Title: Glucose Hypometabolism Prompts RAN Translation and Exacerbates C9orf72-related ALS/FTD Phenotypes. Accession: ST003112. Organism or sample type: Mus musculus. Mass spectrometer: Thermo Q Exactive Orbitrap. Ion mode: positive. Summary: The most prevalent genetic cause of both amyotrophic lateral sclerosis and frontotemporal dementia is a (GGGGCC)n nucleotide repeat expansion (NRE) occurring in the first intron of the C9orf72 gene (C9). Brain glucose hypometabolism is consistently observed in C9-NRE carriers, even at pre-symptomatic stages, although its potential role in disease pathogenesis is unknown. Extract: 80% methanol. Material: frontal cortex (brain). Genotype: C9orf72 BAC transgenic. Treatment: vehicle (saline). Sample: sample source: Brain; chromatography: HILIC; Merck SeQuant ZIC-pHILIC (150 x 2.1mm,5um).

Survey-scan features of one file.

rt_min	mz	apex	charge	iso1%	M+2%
2.76	338.234	2.4e4	-	-	-
2.78	209.138	1.1e5	-	-	-
2.78	178.089	9.5e4	-	-	-
2.78	149.074	9.0e4	-	-	-
2.78	186.221	6.0e4	-	-	-
2.78	301.118	4.5e4	-	-	-
2.78	234.221	4.3e4	-	-	-
2.78	231.119	4.3e4	-	-	-
2.78	210.185	3.9e4	-	-	-
2.78	336.289	3.5e4	-	-	-
2.78	185.128	3.5e4	-	-	-
2.78	214.216	2.9e4	-	-	-
2.78	261.126	2.7e4	-	-	-
2.78	234.169	2.7e4	-	-	-
2.78	208.205	2.3e4	-	-	-
2.81	292.262	3.6e5	1	20	-
2.81	279.136	1.6e5	-	-	-
2.81	183.149	1.5e5	-	-	-
2.81	156.102	9.6e4	-	-	-
2.81	172.096	9.0e4	-	-	-
2.81	290.247	3.0e4	-	-	-
2.81	147.091	2.8e4	-	-	-
2.81	338.216	2.8e4	-	-	-
2.81	168.076	2.3e4	-	-	-
2.83	181.025	1.4e5	-	-	-
2.83	317.188	9.0e4	-	-	-
2.83	133.076	8.8e4	-	-	-
2.83	139.086	8.5e4	-	-	-
2.83	170.117	8.3e4	-	-	-
2.83	246.221	5.2e4	-	-	-
2.83	296.134	4.3e4	-	-	-
2.83	322.273	3.7e4	-	-	-
2.83	377.315	3.2e4	-	-	-
2.83	225.123	3.1e4	-	-	-
2.83	169.076	3.1e4	-	-	-
2.83	160.075	2.6e4	-	-	-
2.85	189.073	1.8e5	-	-	-
2.85	109.076	3.8e4	-	-	-
2.85	188.128	3.6e4	-	-	-
2.85	163.086	2.8e4	-	-	-
2.85	199.144	2.6e4	-	-	-
2.85	175.107	2.4e4	-	-	-
2.87	110.060	1.4e5	-	-	-
2.87	173.128	1.2e5	-	-	-
2.87	186.148	4.7e4	-	-	-
2.87	168.113	4.7e4	-	-	-
2.87	279.169	4.6e4	-	-	-
2.87	227.175	4.2e4	-	-	-
2.87	182.081	3.7e4	-	-	-
2.87	182.128	2.9e4	-	-	-
2.87	219.112	2.8e4	-	-	-
2.87	280.139	2.7e4	-	-	-
2.87	256.226	2.3e4	-	-	-
2.90	183.076	3.1e5	-	-	-
2.90	305.152	1.3e5	-	-	-
2.90	134.081	1.3e5	-	-	-
2.90	144.102	8.3e4	-	-	-
2.90	154.086	6.9e4	-	-	-
2.90	140.081	6.3e4	-	-	-
2.90	168.101	6.0e4	-	-	-
2.90	226.216	5.4e4	-	-	-
2.90	246.206	5.0e4	-	-	-
2.90	232.205	4.8e4	-	-	-
2.90	181.133	4.3e4	-	-	-
2.90	376.189	4.2e4	-	-	-
2.90	320.257	2.6e4	-	-	-
2.90	258.115	2.4e4	-	-	-
2.92	244.190	3.7e5	1	11	-
2.92	111.091	3.5e5	1	9	-
2.92	169.133	3.0e5	1	11	-
2.92	308.257	2.4e5	1	19	-
2.92	165.102	2.3e5	-	-	-
2.92	200.200	1.8e5	1	13	-
2.92	226.180	1.6e5	-	-	-
2.92	220.205	1.4e5	1	15	-
2.92	120.081	1.3e5	-	-	-
2.92	245.185	1.2e5	-	-	-
2.92	172.205	1.1e5	-	-	-
2.92	142.086	1.1e5	-	-	-
2.92	278.247	1.1e5	1	16	-
2.92	89.059	1.0e5	-	-	-
2.92	252.159	1.0e5	-	-	-
2.92	133.086	9.6e4	-	-	-
2.92	288.216	5.8e4	-	-	-
2.92	255.170	5.8e4	-	-	-
2.92	202.143	4.9e4	-	-	-
2.92	287.232	4.4e4	-	-	-
2.92	248.200	4.4e4	-	-	-
2.92	174.112	4.2e4	-	-	-
2.92	242.211	3.9e4	-	-	-
2.92	302.243	3.9e4	-	-	-
2.92	142.159	3.6e4	-	-	-
2.92	306.242	3.6e4	-	-	-
2.92	131.089	3.3e4	-	-	-
2.92	402.204	3.1e4	-	-	-
2.92	212.128	3.0e4	-	-	-
2.92	187.107	2.7e4	-	-	-
2.92	227.138	2.4e4	-	-	-
2.92	232.190	2.3e4	-	-	-
2.92	198.112	2.3e4	-	-	-
